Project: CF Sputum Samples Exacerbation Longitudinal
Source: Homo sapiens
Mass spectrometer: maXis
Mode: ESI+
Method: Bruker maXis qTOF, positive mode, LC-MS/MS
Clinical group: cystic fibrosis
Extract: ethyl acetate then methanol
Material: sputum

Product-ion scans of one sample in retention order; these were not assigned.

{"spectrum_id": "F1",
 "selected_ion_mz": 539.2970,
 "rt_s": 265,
 "MZ": [120.0865, 173.1249, 197.1248, 295.1570, 367.8445, 386.4688, 399.7861, 424.4811, 428.8515, 439.2376, 441.4847, 442.1247, 443.8924, 451.9896, 456.7904, 479.8477, 480.4883, 498.4919, 498.6584, 507.5035, 508.0066, 516.5199],
 "RelativeIntensity": [31, 48, 28, 28, 30, 30, 31, 34, 51, 53, 28, 31, 33, 36, 41, 36, 44, 100, 29, 81, 42, 29]}

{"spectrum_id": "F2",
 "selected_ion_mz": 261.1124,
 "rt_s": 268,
 "MZ": [124.9725, 133.9828, 138.9502, 172.9539, 175.9004, 197.9444, 200.9264, 201.9271, 202.9343, 203.9188, 212.9292, 215.9484, 216.9475, 218.9370, 230.9098, 234.9475, 235.9438, 236.9467, 237.9431, 238.9484, 253.9437, 254.9606],
 "RelativeIntensity": [32, 40, 34, 33, 31, 33, 61, 47, 42, 35, 34, 31, 37, 59, 33, 45, 52, 100, 33, 69, 31, 71]}

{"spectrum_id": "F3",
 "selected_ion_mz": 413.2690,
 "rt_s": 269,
 "MZ": [209.0526, 210.9272, 257.1429, 258.8820, 263.8917, 274.8994, 293.9069, 316.8546, 332.8711, 334.8611, 335.8562, 336.8762, 349.1222, 352.8776, 354.8724, 356.0431, 363.8856, 366.8795, 368.8895, 370.8845, 372.8922, 386.8993],
 "RelativeIntensity": [30, 29, 31, 27, 31, 36, 30, 38, 45, 63, 33, 35, 29, 100, 29, 38, 30, 30, 39, 70, 44, 30]}

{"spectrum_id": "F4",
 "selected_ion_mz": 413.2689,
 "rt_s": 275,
 "MZ": [223.0929, 230.9340, 248.9750, 263.8853, 268.8843, 272.9023, 275.8892, 284.8744, 292.9071, 310.9177, 314.8796, 318.8545, 321.9002, 334.1042, 334.8640, 350.1940, 352.8788, 366.9290, 368.8913, 370.8845, 371.8672, 374.9631],
 "RelativeIntensity": [41, 75, 44, 43, 44, 36, 42, 40, 72, 44, 39, 38, 42, 51, 79, 44, 57, 43, 45, 100, 40, 42]}

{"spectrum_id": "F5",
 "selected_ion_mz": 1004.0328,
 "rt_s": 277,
 "MZ": [129.1043, 256.1736, 263.1422, 431.2287, 528.2600, 536.1846, 545.1714, 580.2922, 644.0225, 730.3759, 736.7472, 784.7446, 820.6908, 826.4628, 831.8210, 857.6414, 895.6164, 902.6821, 943.9999, 945.0156, 945.9841, 989.9811],
 "RelativeIntensity": [22, 23, 29, 24, 21, 28, 22, 21, 21, 16, 24, 27, 38, 18, 17, 34, 24, 17, 100, 27, 28, 19]}

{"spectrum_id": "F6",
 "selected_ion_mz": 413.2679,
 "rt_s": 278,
 "MZ": [212.9263, 282.8625, 292.9153, 301.1225, 307.8911, 308.9151, 311.2035, 316.8508, 318.8732, 325.8508, 328.8935, 329.7820, 332.8598, 334.8663, 350.8795, 352.8813, 354.3664, 368.8891, 369.8834, 370.8892, 388.8887, 390.8553],
 "RelativeIntensity": [50, 44, 51, 47, 45, 44, 46, 100, 49, 50, 44, 46, 44, 66, 47, 68, 44, 73, 45, 79, 44, 55]}

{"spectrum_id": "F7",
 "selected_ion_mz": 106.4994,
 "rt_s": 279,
 "MZ": [97.9945, 101.6290],
 "RelativeIntensity": [100, 13]}

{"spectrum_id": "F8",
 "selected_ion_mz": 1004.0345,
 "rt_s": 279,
 "MZ": [167.0404, 287.1429, 336.9001, 366.1555, 390.2417, 561.2314, 617.3347, 646.9653, 683.9676, 754.0092, 831.5800, 842.2543, 922.5583, 944.0046, 945.0154, 974.7548, 999.9940],
 "RelativeIntensity": [23, 9, 20, 15, 20, 11, 7, 18, 4, 17, 18, 16, 15, 100, 26, 13, 18]}

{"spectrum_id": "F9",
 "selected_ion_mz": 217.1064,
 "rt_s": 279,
 "MZ": [97.9925, 100.9920, 114.9818, 116.9339, 152.9589, 156.9624, 163.9884, 164.9686, 173.9289, 174.9120, 174.9725, 176.9552, 176.9790, 177.9892, 179.9888, 180.9406, 182.9809, 191.9424, 194.9130, 199.9908, 211.9516, 212.9205],
 "RelativeIntensity": [41, 47, 44, 94, 43, 35, 37, 51, 43, 34, 36, 52, 34, 34, 33, 52, 39, 100, 37, 43, 31, 29]}

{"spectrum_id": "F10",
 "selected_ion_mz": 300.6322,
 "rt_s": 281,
 "MZ": [97.1001, 107.0853, 169.0114, 195.0958, 200.9461, 202.9513, 203.0449, 204.0756, 211.9458, 214.9260, 216.2234, 216.9322, 218.8889, 219.1009, 232.9304, 235.1234, 253.1413, 255.3111, 268.9136, 270.9311, 276.9076, 297.0611],
 "RelativeIntensity": [59, 100, 61, 55, 58, 54, 61, 60, 66, 81, 68, 63, 61, 57, 60, 55, 100, 57, 68, 62, 86, 55]}

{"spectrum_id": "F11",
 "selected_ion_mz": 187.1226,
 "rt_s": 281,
 "MZ": [98.9919, 106.9042, 114.9605, 115.9570, 116.9692, 117.9565, 120.9539, 128.9800, 134.9721, 135.9566, 143.9467, 143.9897, 148.0321, 153.9500, 154.9914, 158.9660, 162.9760, 165.1450, 168.9312, 173.9657, 174.9751, 179.9220],
 "RelativeIntensity": [37, 42, 44, 41, 100, 53, 54, 40, 38, 45, 38, 53, 51, 53, 40, 40, 45, 43, 38, 60, 37, 41]}

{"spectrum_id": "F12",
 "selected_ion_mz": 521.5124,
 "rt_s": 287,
 "MZ": [168.9803, 195.1208, 282.0397, 352.9405, 416.1622, 417.1940, 430.8486, 436.3271, 438.8917, 440.9998, 442.4905, 442.9872, 444.8741, 451.4957, 452.0008, 475.3245, 486.8704, 486.9143, 494.2670, 498.4862, 506.5409, 515.0284],
 "RelativeIntensity": [44, 42, 46, 43, 44, 51, 46, 46, 39, 41, 84, 100, 40, 86, 74, 43, 43, 39, 45, 42, 54, 54]}

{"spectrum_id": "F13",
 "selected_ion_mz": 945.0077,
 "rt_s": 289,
 "MZ": [243.1373, 412.2414, 413.2563, 427.2662, 447.2322, 669.3325, 725.0930, 725.9507, 760.2904, 773.2852, 774.1987, 776.7037, 780.5744, 780.9025, 784.7000, 795.7043, 806.6439, 848.1617, 893.2891, 924.9113, 927.7643, 945.0136],
 "RelativeIntensity": [72, 30, 46, 43, 40, 48, 53, 80, 41, 16, 29, 39, 45, 27, 44, 42, 21, 49, 6, 11, 30, 100]}

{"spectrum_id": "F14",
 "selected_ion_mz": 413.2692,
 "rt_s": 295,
 "MZ": [122.1102, 174.9988, 205.1289, 243.9261, 250.9226, 274.8989, 277.8971, 286.8968, 290.9161, 310.9194, 314.8568, 316.8496, 320.8869, 324.8779, 334.8595, 350.8741, 352.8745, 368.9256, 370.8840, 371.8927, 372.8717, 388.8929],
 "RelativeIntensity": [28, 28, 25, 39, 25, 100, 25, 37, 30, 57, 41, 53, 34, 30, 60, 58, 67, 26, 48, 24, 25, 27]}

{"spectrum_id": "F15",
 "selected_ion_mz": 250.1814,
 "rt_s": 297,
 "MZ": [141.9906, 154.9616, 155.9219, 162.9731, 173.9316, 183.9464, 183.9648, 184.9893, 187.9789, 188.9296, 190.9373, 191.9397, 192.9474, 197.9276, 198.9226, 200.9561, 201.9574, 212.9205, 216.9279, 224.9547, 234.9434, 234.9629],
 "RelativeIntensity": [57, 56, 48, 48, 72, 57, 67, 59, 47, 63, 48, 52, 49, 51, 60, 69, 47, 49, 100, 61, 89, 53]}

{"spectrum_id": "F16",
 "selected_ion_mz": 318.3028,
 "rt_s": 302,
 "MZ": [106.0865, 114.0937, 118.0869, 120.0843, 132.1019, 134.9426, 150.1127, 179.9087, 180.9620, 230.9313, 239.8774, 242.2510, 256.2883, 257.9094, 274.2762, 275.2739, 282.9026, 290.8835, 296.9212, 297.9193, 300.0459, 318.3022],
 "RelativeIntensity": [25, 23, 28, 25, 100, 23, 58, 24, 21, 22, 24, 21, 22, 27, 27, 50, 22, 25, 23, 21, 21, 83]}

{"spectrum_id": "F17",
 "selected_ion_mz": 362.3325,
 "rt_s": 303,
 "MZ": [132.1020, 145.1023, 194.1380, 194.9096, 211.0688, 218.9006, 231.9301, 232.8949, 254.8534, 254.8966, 258.8904, 275.2989, 286.8919, 290.9256, 300.9027, 302.0211, 315.8600, 316.2832, 320.8908, 321.8788, 323.2335, 330.8780],
 "RelativeIntensity": [43, 48, 41, 45, 53, 51, 42, 51, 53, 100, 43, 55, 46, 44, 47, 51, 44, 46, 41, 46, 41, 54]}

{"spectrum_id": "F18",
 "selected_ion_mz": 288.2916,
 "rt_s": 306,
 "MZ": [95.0848, 97.9925, 118.0884, 120.1030, 123.9689, 134.9421, 152.9531, 157.9288, 167.9677, 199.8867, 199.9289, 199.9627, 203.9193, 215.2591, 215.9309, 227.8835, 230.9370, 237.9394, 239.9391, 244.9230, 276.2044, 288.2883],
 "RelativeIntensity": [29, 29, 30, 49, 26, 29, 32, 34, 29, 28, 30, 32, 27, 36, 27, 26, 28, 34, 26, 28, 28, 100]}

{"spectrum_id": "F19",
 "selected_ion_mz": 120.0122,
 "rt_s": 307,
 "MZ": [106.0642, 116.9299],
 "RelativeIntensity": [29, 100]}

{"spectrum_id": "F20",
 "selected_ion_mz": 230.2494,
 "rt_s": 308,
 "MZ": [97.9886, 111.0803, 114.9186, 124.9725, 127.0076, 127.0368, 142.9789, 146.9155, 155.9219, 158.9685, 162.0091, 166.9221, 177.9653, 178.9313, 184.9460, 189.9404, 192.0610, 192.9004, 194.9180, 195.1153, 212.9263, 213.1093],
 "RelativeIntensity": [87, 46, 80, 48, 59, 47, 59, 46, 46, 44, 45, 54, 56, 48, 61, 50, 46, 54, 51, 42, 100, 52]}

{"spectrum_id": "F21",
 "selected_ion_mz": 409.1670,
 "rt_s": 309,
 "MZ": [111.0467, 175.1463, 197.0438, 201.9347, 212.0327, 239.9391, 245.0838, 256.8898, 282.9060, 314.8588, 331.8924, 332.8739, 345.8908, 352.8739, 357.8743, 358.8651, 364.8716, 368.8877, 369.8818, 370.8870, 377.9557, 409.1638],
 "RelativeIntensity": [26, 26, 28, 26, 27, 29, 29, 38, 27, 30, 26, 37, 27, 46, 28, 27, 28, 28, 30, 54, 29, 100]}

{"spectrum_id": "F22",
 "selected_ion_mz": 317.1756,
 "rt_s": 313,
 "MZ": [116.9321, 119.9906, 160.8888, 182.8651, 192.9115, 194.9096, 198.9649, 203.0165, 204.9294, 207.9261, 214.9190, 224.8980, 227.8985, 232.9344, 237.9364, 251.9167, 256.9196, 260.9022, 262.8904, 267.9159, 268.9169, 288.8958],
 "RelativeIntensity": [42, 42, 43, 47, 41, 47, 44, 43, 81, 42, 73, 64, 54, 50, 53, 50, 45, 72, 50, 100, 57, 44]}

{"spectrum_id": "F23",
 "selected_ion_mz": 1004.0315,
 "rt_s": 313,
 "MZ": [180.0609, 201.1154, 251.1276, 687.7411, 715.2073, 756.7222, 796.7095, 815.6449, 868.8214, 872.0214, 877.0004, 879.9911, 893.6580, 909.9318, 910.0338, 914.6806, 944.0136, 944.9933, 945.0845, 945.7271, 954.6285, 963.2195],
 "RelativeIntensity": [31, 11, 23, 20, 29, 16, 16, 33, 12, 23, 16, 14, 13, 23, 30, 28, 100, 16, 15, 11, 16, 16]}

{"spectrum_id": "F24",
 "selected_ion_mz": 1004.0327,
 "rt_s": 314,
 "MZ": [278.1859, 279.1759, 290.1556, 365.1889, 388.1843, 736.6608, 750.3467, 750.4175, 774.3371, 800.6466, 819.6285, 828.6957, 829.6871, 873.6619, 899.8143, 919.6047, 923.0118, 930.5913, 943.9224, 944.0051, 945.0154, 945.9841],
 "RelativeIntensity": [34, 47, 45, 20, 32, 23, 24, 37, 34, 17, 27, 21, 19, 19, 34, 21, 12, 34, 31, 100, 27, 24]}

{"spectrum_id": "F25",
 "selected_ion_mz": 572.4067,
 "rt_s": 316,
 "MZ": [129.1037, 130.1012, 138.0508, 141.1476, 177.0876, 186.1272, 288.1825, 305.1899, 342.2472, 368.7154, 380.8631, 392.8566, 432.9166, 441.7984, 446.8072, 450.4197, 452.4748, 465.3394, 466.4067, 477.8445, 501.3851, 525.8156],
 "RelativeIntensity": [100, 20, 19, 18, 17, 59, 17, 34, 19, 22, 22, 20, 24, 29, 20, 24, 18, 25, 22, 21, 17, 18]}

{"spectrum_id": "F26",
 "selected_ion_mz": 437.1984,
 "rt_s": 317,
 "MZ": [196.9739, 248.9404, 256.1927, 270.9180, 289.9217, 303.1333, 313.8880, 316.8746, 317.8608, 320.8798, 321.9073, 327.8549, 340.8863, 350.8684, 360.3596, 378.3659, 383.0413, 387.8746, 392.8172, 392.9040, 435.2843, 437.1989],
 "RelativeIntensity": [28, 28, 32, 32, 28, 29, 29, 32, 35, 33, 29, 28, 26, 27, 29, 31, 28, 40, 27, 28, 30, 100]}

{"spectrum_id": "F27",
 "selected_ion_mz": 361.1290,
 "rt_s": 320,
 "MZ": [136.0750, 174.0939, 188.1098, 253.8631, 255.8934, 256.0086, 257.0135, 258.0051, 259.0132, 263.9014, 296.0363, 299.9114, 301.9091, 312.8875, 314.8726, 319.9002, 325.0983, 329.8724, 332.9048, 338.8997, 348.1842, 353.1195],
 "RelativeIntensity": [45, 46, 41, 43, 40, 100, 48, 51, 39, 47, 40, 40, 43, 44, 41, 40, 47, 41, 40, 77, 40, 43]}

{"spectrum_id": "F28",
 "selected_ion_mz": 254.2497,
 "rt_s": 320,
 "MZ": [97.9905, 116.9277, 155.8821, 158.9271, 170.9236, 174.0970, 176.9022, 182.9275, 183.9069, 183.9378, 191.9397, 196.9209, 199.9205, 200.9507, 212.9234, 217.9388, 220.9371, 221.9262, 222.9057, 236.9550, 249.9400, 254.2501],
 "RelativeIntensity": [48, 46, 45, 57, 57, 51, 51, 60, 66, 47, 61, 51, 49, 60, 51, 52, 56, 60, 45, 100, 44, 44]}

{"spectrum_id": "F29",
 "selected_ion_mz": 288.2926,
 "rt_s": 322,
 "MZ": [102.0931, 103.0948, 106.0869, 157.9789, 164.9225, 183.9000, 185.8972, 193.9439, 194.9041, 216.9205, 221.9381, 222.9087, 228.8850, 228.9211, 239.9421, 240.9327, 263.9162, 267.8996, 270.2786, 271.2817, 271.9147, 288.2912],
 "RelativeIntensity": [14, 17, 15, 19, 15, 14, 16, 17, 14, 31, 17, 13, 13, 18, 14, 15, 16, 16, 42, 36, 14, 100]}

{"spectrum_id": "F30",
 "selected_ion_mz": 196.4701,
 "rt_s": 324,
 "MZ": [107.0936, 109.0113, 117.9328, 127.9424, 134.9453, 137.0821, 138.9502, 138.9693, 138.9854, 151.0915, 152.9529, 153.9698, 156.9638, 157.9613, 158.9710, 161.9635, 171.0381, 171.9634, 174.9743, 175.9770, 184.9541, 192.9820],
 "RelativeIntensity": [17, 13, 18, 14, 17, 19, 24, 13, 18, 15, 16, 20, 66, 15, 18, 17, 13, 19, 100, 18, 19, 28]}

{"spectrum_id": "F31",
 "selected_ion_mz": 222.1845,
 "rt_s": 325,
 "MZ": [101.9529, 105.0337, 116.9321, 122.9483, 123.0819, 123.9468, 133.9083, 134.9425, 138.9619, 140.9160, 140.9602, 143.1074, 152.9543, 158.9720, 161.9686, 163.9375, 170.9645, 174.9909, 176.9819, 180.9486, 194.9930, 200.9546],
 "RelativeIntensity": [30, 37, 29, 31, 51, 25, 29, 66, 26, 26, 78, 28, 48, 100, 43, 24, 53, 44, 48, 31, 36, 48]}

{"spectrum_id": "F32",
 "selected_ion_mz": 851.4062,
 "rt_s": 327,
 "MZ": [104.0549, 120.0712, 216.1005, 254.1454, 264.8755, 268.1700, 296.2589, 311.1052, 361.1913, 391.2292, 405.1802, 437.1966, 438.2008, 439.2066, 584.8267, 586.8450, 650.7065, 651.7324, 654.3364, 676.7519, 677.3992, 796.4511],
 "RelativeIntensity": [11, 10, 7, 10, 9, 8, 13, 9, 7, 7, 9, 100, 27, 7, 9, 7, 7, 7, 10, 8, 9, 8]}

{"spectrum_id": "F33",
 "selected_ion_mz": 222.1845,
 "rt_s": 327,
 "MZ": [96.9394, 101.9481, 116.9321, 117.9479, 134.9424, 140.9608, 148.9756, 151.9588, 152.9540, 155.9766, 158.9707, 162.9350, 162.9782, 166.0849, 169.0191, 170.9626, 174.9869, 176.9810, 191.0419, 199.9965, 200.9405, 212.9205],
 "RelativeIntensity": [24, 34, 49, 28, 56, 55, 24, 34, 100, 27, 43, 27, 35, 26, 26, 30, 27, 93, 31, 31, 38, 26]}

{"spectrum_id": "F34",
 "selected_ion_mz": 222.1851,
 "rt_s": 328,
 "MZ": [93.9722, 101.9512, 116.9329, 118.9399, 122.9473, 134.9436, 140.9614, 147.9280, 152.9594, 155.9194, 156.9724, 158.9695, 170.9649, 176.9870, 182.9082, 188.9789, 194.9930, 196.9823, 199.9317, 208.9361, 209.9311, 217.0759],
 "RelativeIntensity": [23, 26, 67, 20, 19, 54, 100, 22, 22, 25, 21, 80, 22, 47, 20, 18, 18, 24, 29, 30, 26, 17]}

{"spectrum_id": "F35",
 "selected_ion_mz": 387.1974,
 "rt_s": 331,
 "MZ": [112.9888, 147.1184, 162.9223, 169.0502, 175.0173, 176.0209, 194.0243, 199.0491, 227.0522, 227.0760, 231.0787, 233.9713, 275.0699, 277.0882, 298.9300, 299.1675, 300.1562, 308.8591, 327.8873, 329.8977, 331.1331, 332.1373],
 "RelativeIntensity": [7, 8, 7, 7, 100, 17, 7, 7, 10, 7, 24, 7, 32, 7, 7, 8, 7, 8, 8, 7, 47, 9]}

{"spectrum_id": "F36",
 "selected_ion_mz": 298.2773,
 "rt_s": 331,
 "MZ": [123.0444, 135.9728, 140.9203, 147.1134, 158.9279, 176.9366, 186.9227, 194.9153, 195.9112, 200.8981, 205.1090, 212.9200, 216.9264, 228.0668, 229.9099, 230.9400, 232.9375, 261.8911, 271.9180, 274.9093, 274.9555, 278.9069],
 "RelativeIntensity": [24, 23, 25, 23, 100, 31, 32, 22, 31, 29, 34, 27, 27, 26, 25, 60, 32, 23, 23, 28, 27, 26]}

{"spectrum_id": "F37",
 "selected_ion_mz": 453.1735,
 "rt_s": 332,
 "MZ": [216.9410, 222.9384, 225.0831, 246.9693, 280.8961, 292.9066, 302.8448, 306.9070, 310.8315, 310.9192, 320.8763, 323.0439, 334.8685, 336.8666, 352.8731, 354.8949, 365.4133, 369.8818, 370.8938, 388.8963, 409.1836, 453.1766],
 "RelativeIntensity": [86, 63, 65, 74, 67, 98, 60, 62, 67, 84, 63, 62, 65, 87, 61, 63, 70, 65, 63, 94, 65, 100]}

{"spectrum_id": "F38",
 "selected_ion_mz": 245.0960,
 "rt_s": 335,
 "MZ": [98.9786, 107.0869, 110.9747, 112.9895, 118.9529, 131.0268, 134.0419, 135.0803, 140.0503, 151.0475, 152.9540, 156.0437, 158.9994, 160.0493, 172.0652, 176.8969, 181.0691, 193.9550, 221.9381, 230.9331, 234.0596, 242.9480],
 "RelativeIntensity": [25, 44, 81, 24, 25, 27, 32, 100, 28, 29, 41, 42, 31, 28, 24, 59, 24, 25, 24, 56, 27, 24]}

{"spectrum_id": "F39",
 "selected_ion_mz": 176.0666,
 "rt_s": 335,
 "MZ": [98.9602, 101.9502, 107.0853, 108.9885, 121.0286, 125.0215, 128.9597, 133.0094, 134.9409, 137.9690, 138.9501, 143.9634, 144.0494, 146.9976, 147.9910, 153.0131, 153.9698, 156.9646, 157.9656, 158.9676, 170.9679, 171.9581],
 "RelativeIntensity": [50, 34, 43, 45, 97, 44, 45, 32, 83, 45, 96, 40, 38, 34, 43, 49, 50, 100, 43, 65, 40, 38]}

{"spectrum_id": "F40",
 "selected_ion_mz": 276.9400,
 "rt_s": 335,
 "MZ": [105.0710, 107.0857, 108.0897, 110.9773, 113.9916, 119.0875, 132.9841, 133.0714, 134.0696, 134.9431, 135.0845, 148.9027, 150.0219, 169.8948, 188.9789, 194.9095, 200.9287, 205.1232, 205.8907, 210.9214, 216.9409, 222.9354],
 "RelativeIntensity": [70, 100, 65, 92, 42, 69, 48, 66, 44, 68, 62, 47, 45, 56, 70, 68, 42, 42, 46, 43, 68, 54]}

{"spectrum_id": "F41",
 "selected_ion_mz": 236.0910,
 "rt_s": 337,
 "MZ": [87.0177, 98.9727, 103.0544, 107.0861, 110.9747, 128.9913, 135.0794, 136.0870, 139.0112, 141.9883, 146.9662, 147.0724, 150.0414, 156.0039, 181.0735, 193.9577, 198.9215, 200.8812, 200.9297, 203.0250, 211.0226, 233.0468],
 "RelativeIntensity": [24, 19, 19, 53, 20, 25, 100, 20, 20, 19, 18, 23, 21, 20, 21, 19, 20, 18, 37, 20, 19, 24]}

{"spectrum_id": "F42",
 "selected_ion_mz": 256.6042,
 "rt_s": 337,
 "MZ": [98.9767, 107.0875, 114.0363, 119.0896, 124.9903, 128.0212, 130.9995, 135.0819, 140.9901, 149.0412, 156.0455, 158.9316, 169.0536, 178.0609, 191.0419, 200.0004, 200.9263, 213.9216, 216.9330, 218.9418, 221.0436, 252.9503],
 "RelativeIntensity": [38, 29, 18, 21, 24, 17, 17, 100, 19, 20, 30, 23, 21, 17, 22, 22, 21, 24, 25, 24, 20, 34]}

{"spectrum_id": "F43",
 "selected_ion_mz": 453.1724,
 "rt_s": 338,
 "MZ": [119.0919, 191.0144, 268.2711, 269.9230, 295.9405, 316.8533, 324.8564, 327.8801, 332.6579, 341.2318, 341.8534, 351.3308, 362.3723, 368.8453, 370.8821, 374.8650, 386.9071, 388.0314, 405.2163, 417.1696, 430.8486, 453.1746],
 "RelativeIntensity": [20, 25, 24, 23, 22, 26, 25, 22, 23, 21, 24, 25, 21, 22, 22, 22, 19, 26, 19, 26, 21, 100]}

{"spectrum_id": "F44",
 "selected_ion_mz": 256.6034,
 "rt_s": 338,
 "MZ": [97.9925, 107.0895, 135.0822, 135.1004, 140.9207, 140.9680, 169.0481, 169.0683, 178.0582, 181.9351, 191.9507, 191.9866, 192.9419, 198.9368, 200.9362, 209.9888, 230.9354, 234.9348, 236.9474, 251.9261, 252.9586, 254.9599],
 "RelativeIntensity": [72, 42, 100, 42, 79, 45, 46, 43, 46, 48, 51, 43, 50, 53, 45, 41, 72, 63, 57, 45, 54, 50]}

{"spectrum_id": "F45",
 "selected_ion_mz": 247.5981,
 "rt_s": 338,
 "MZ": [107.0886, 110.9745, 120.9911, 121.0305, 124.0354, 135.0823, 140.9839, 149.0387, 155.0211, 155.9268, 156.0461, 156.9549, 158.9961, 160.0493, 163.0570, 169.0495, 199.9289, 203.9449, 212.9756, 231.0126, 239.0920, 239.9452],
 "RelativeIntensity": [37, 34, 22, 26, 24, 100, 32, 23, 21, 21, 40, 24, 21, 24, 22, 23, 22, 25, 31, 22, 25, 21]}

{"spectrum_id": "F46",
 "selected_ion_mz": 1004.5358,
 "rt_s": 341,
 "MZ": [136.0784, 283.1349, 284.1348, 295.1184, 296.1151, 314.1067, 394.1713, 414.1715, 415.1829, 416.1643, 421.1791, 437.1868, 509.9643, 513.2410, 515.2452, 701.3069, 732.8737, 833.7852, 849.1531, 888.3233, 944.0040, 945.0040],
 "RelativeIntensity": [30, 66, 24, 21, 13, 21, 16, 100, 28, 15, 13, 28, 16, 54, 17, 15, 14, 16, 18, 15, 23, 18]}

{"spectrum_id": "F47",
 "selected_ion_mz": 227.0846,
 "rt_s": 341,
 "MZ": [97.9910, 107.0863, 113.9640, 119.9622, 123.0422, 126.9650, 128.9890, 135.0808, 136.0819, 140.9873, 143.9975, 144.9992, 156.9375, 157.9238, 166.9556, 185.1409, 186.9679, 194.9124, 196.9292, 200.9461, 209.9542, 220.8898],
 "RelativeIntensity": [72, 100, 48, 42, 54, 43, 47, 55, 60, 46, 42, 43, 60, 52, 45, 47, 44, 43, 42, 49, 54, 52]}

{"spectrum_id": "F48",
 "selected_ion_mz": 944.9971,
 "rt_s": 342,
 "MZ": [136.0750, 186.0954, 313.0846, 313.1093, 437.1880, 530.3250, 554.2704, 580.2874, 714.7177, 740.7934, 750.6847, 760.6691, 761.1686, 775.7056, 788.7694, 789.6136, 792.6700, 797.6873, 822.7024, 850.6791, 872.6033, 939.4824],
 "RelativeIntensity": [67, 68, 67, 47, 73, 80, 58, 55, 52, 61, 48, 45, 100, 65, 58, 48, 83, 91, 88, 53, 47, 86]}

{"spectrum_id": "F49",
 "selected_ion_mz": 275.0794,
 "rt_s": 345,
 "MZ": [89.0793, 102.0176, 111.0194, 135.0825, 136.0850, 140.9656, 141.0412, 142.0438, 144.0446, 169.0504, 187.9079, 201.0674, 204.9807, 205.0121, 210.9532, 211.9893, 214.9188, 228.0698, 231.9271, 236.9979, 252.9715, 261.9168],
 "RelativeIntensity": [52, 52, 50, 83, 70, 58, 52, 52, 56, 62, 56, 56, 52, 51, 60, 67, 100, 49, 53, 50, 52, 51]}

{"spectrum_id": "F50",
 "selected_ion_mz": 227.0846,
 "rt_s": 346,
 "MZ": [97.9413, 98.9758, 107.0870, 110.9718, 114.9592, 122.9495, 132.9979, 135.0797, 142.9979, 143.9936, 144.9968, 146.9131, 149.0144, 151.1527, 156.9749, 168.9509, 178.9170, 184.9650, 191.9369, 195.0680, 200.9472, 225.0293],
 "RelativeIntensity": [24, 36, 76, 31, 24, 27, 32, 31, 26, 38, 23, 29, 26, 26, 30, 25, 23, 33, 24, 32, 100, 24]}

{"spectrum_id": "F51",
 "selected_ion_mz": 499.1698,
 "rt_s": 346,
 "MZ": [98.9774, 167.0026, 171.0007, 173.0220, 185.0072, 219.0773, 231.0224, 249.0327, 251.0671, 259.0639, 269.0835, 295.0879, 301.9312, 303.1323, 311.2665, 319.0858, 337.1037, 355.0989, 360.3634, 365.0917, 437.1981, 471.1711],
 "RelativeIntensity": [62, 60, 46, 56, 72, 39, 44, 52, 64, 43, 41, 44, 41, 36, 36, 87, 46, 36, 36, 100, 70, 100]}

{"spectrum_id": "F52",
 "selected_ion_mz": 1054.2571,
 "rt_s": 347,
 "MZ": [130.0536, 135.0554, 358.1753, 359.1763, 360.1859, 437.1962, 438.2082, 471.2762, 472.2549, 563.7755, 591.1341, 635.1591, 840.7302, 850.6268, 892.8133, 937.7325, 942.9199, 944.0076, 991.6725, 994.5826, 999.6227, 1012.2153],
 "RelativeIntensity": [33, 41, 54, 28, 32, 40, 22, 40, 100, 47, 37, 40, 26, 35, 48, 62, 17, 27, 18, 34, 30, 46]}

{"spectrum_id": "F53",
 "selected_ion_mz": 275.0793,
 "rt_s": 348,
 "MZ": [98.9768, 105.0296, 105.0690, 107.0864, 114.0363, 121.0393, 128.9859, 134.9429, 135.0816, 140.9855, 149.0363, 169.0524, 178.0532, 194.9355, 200.9461, 212.9492, 214.9209, 214.9435, 223.9231, 225.0249, 230.9218, 234.9536],
 "RelativeIntensity": [32, 21, 20, 29, 21, 26, 21, 21, 100, 42, 20, 43, 21, 32, 20, 35, 27, 21, 22, 24, 20, 29]}

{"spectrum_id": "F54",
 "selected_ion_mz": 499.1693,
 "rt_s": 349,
 "MZ": [128.9868, 155.0044, 185.0142, 191.0408, 231.0210, 233.0513, 245.0543, 247.0600, 251.0655, 259.0696, 277.0771, 293.0733, 319.0857, 337.0957, 365.0903, 404.8598, 410.8485, 437.1992, 438.2032, 453.1706, 454.1623, 471.1715],
 "RelativeIntensity": [37, 63, 62, 60, 72, 71, 35, 39, 51, 35, 53, 39, 38, 38, 41, 34, 34, 100, 42, 38, 35, 71]}

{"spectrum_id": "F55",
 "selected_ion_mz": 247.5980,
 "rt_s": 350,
 "MZ": [98.9761, 105.0688, 107.0869, 110.9748, 112.9888, 123.0380, 124.9913, 125.0259, 133.0667, 135.0812, 136.0843, 140.9874, 155.0041, 156.0423, 159.0001, 163.0571, 169.0510, 185.0153, 187.0686, 203.0234, 233.0471, 237.0500],
 "RelativeIntensity": [33, 11, 73, 32, 12, 13, 14, 13, 10, 100, 12, 35, 26, 12, 19, 16, 13, 11, 11, 10, 10, 15]}

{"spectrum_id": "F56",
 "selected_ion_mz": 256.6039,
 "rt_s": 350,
 "MZ": [99.0434, 107.0853, 110.9769, 119.0862, 135.0800, 136.0843, 136.9935, 140.9869, 150.0536, 152.0054, 155.0010, 173.0115, 181.0718, 202.9485, 209.0209, 216.9275, 217.9183, 225.0144, 230.9280, 234.9411, 236.9493, 240.9451],
 "RelativeIntensity": [34, 100, 66, 40, 74, 62, 32, 58, 36, 34, 45, 38, 36, 36, 35, 82, 32, 46, 67, 62, 42, 35]}

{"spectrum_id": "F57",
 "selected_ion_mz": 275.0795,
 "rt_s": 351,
 "MZ": [107.0873, 128.9824, 135.0810, 136.0843, 138.0344, 140.9857, 142.9813, 143.0384, 144.0494, 147.0386, 156.0436, 160.0461, 162.9386, 163.0554, 169.0551, 178.0547, 180.0555, 194.9136, 210.9503, 212.9502, 214.9210, 233.0347],
 "RelativeIntensity": [88, 28, 100, 39, 22, 53, 23, 22, 24, 26, 75, 26, 29, 26, 79, 36, 23, 23, 31, 23, 61, 22]}

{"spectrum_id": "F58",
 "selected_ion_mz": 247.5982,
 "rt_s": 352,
 "MZ": [98.9743, 107.0863, 108.0886, 110.9760, 112.9920, 119.0861, 124.0376, 124.9919, 133.0463, 134.0304, 135.0810, 136.0819, 136.9890, 140.9852, 155.0053, 156.0448, 160.0491, 181.0705, 184.9551, 185.0161, 227.0570, 233.0487],
 "RelativeIntensity": [12, 52, 17, 24, 12, 9, 10, 29, 12, 11, 100, 14, 13, 29, 9, 17, 12, 12, 10, 9, 10, 14]}

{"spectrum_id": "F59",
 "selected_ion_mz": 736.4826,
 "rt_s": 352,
 "MZ": [121.0809, 154.0043, 184.0736, 186.0789, 303.1289, 320.9155, 323.1726, 323.2227, 325.2116, 415.2127, 430.1962, 437.2016, 438.2018, 439.2006, 439.2670, 452.4198, 459.8325, 513.9359, 519.6637, 593.1196, 637.2524, 734.5775],
 "RelativeIntensity": [7, 10, 18, 7, 7, 9, 7, 7, 7, 7, 7, 100, 38, 10, 8, 7, 7, 7, 7, 8, 6, 10]}

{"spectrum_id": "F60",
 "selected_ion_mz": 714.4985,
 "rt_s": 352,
 "MZ": [135.0091, 196.9600, 201.1239, 252.2769, 272.7128, 282.2794, 283.2834, 300.2991, 300.9171, 312.9227, 372.1359, 401.0964, 415.2106, 437.1947, 438.2016, 438.2332, 477.0486, 480.1660, 528.8868, 606.0090, 621.7385, 648.7484],
 "RelativeIntensity": [17, 22, 21, 19, 22, 100, 43, 49, 16, 18, 17, 18, 18, 29, 16, 18, 17, 20, 16, 17, 17, 17]}

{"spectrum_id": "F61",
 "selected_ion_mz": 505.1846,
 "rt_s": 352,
 "MZ": [129.1043, 161.0227, 210.0494, 247.9460, 259.0965, 298.9438, 305.9281, 310.9262, 337.1340, 357.3586, 359.9442, 370.8827, 389.0121, 389.3890, 396.8271, 424.8466, 437.1974, 438.1956, 439.2065, 484.8875, 490.8174, 493.8290],
 "RelativeIntensity": [19, 17, 20, 17, 18, 17, 17, 21, 27, 17, 17, 20, 19, 20, 17, 21, 100, 63, 17, 20, 19, 19]}

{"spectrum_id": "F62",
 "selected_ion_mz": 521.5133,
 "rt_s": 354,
 "MZ": [184.0797, 337.2801, 339.2887, 342.2582, 349.8701, 387.0637, 406.9890, 418.8909, 426.1768, 433.5006, 433.8446, 437.1922, 442.4857, 444.5048, 462.0373, 466.5572, 480.0832, 483.8932, 498.5080, 499.0038, 499.7910, 519.7908],
 "RelativeIntensity": [80, 47, 50, 56, 60, 50, 57, 51, 61, 60, 55, 61, 100, 56, 57, 52, 48, 50, 79, 57, 50, 91]}

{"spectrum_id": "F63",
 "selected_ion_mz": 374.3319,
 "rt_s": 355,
 "MZ": [158.9534, 170.9679, 222.9859, 243.1031, 251.9198, 255.2339, 256.2371, 258.8804, 275.8572, 276.8934, 276.9259, 281.9294, 288.8925, 294.9032, 298.9059, 300.8773, 308.2124, 308.9116, 312.9050, 330.8672, 340.8900, 352.0437],
 "RelativeIntensity": [19, 15, 17, 17, 15, 100, 35, 23, 19, 27, 15, 16, 18, 21, 19, 16, 20, 18, 22, 16, 17, 15]}
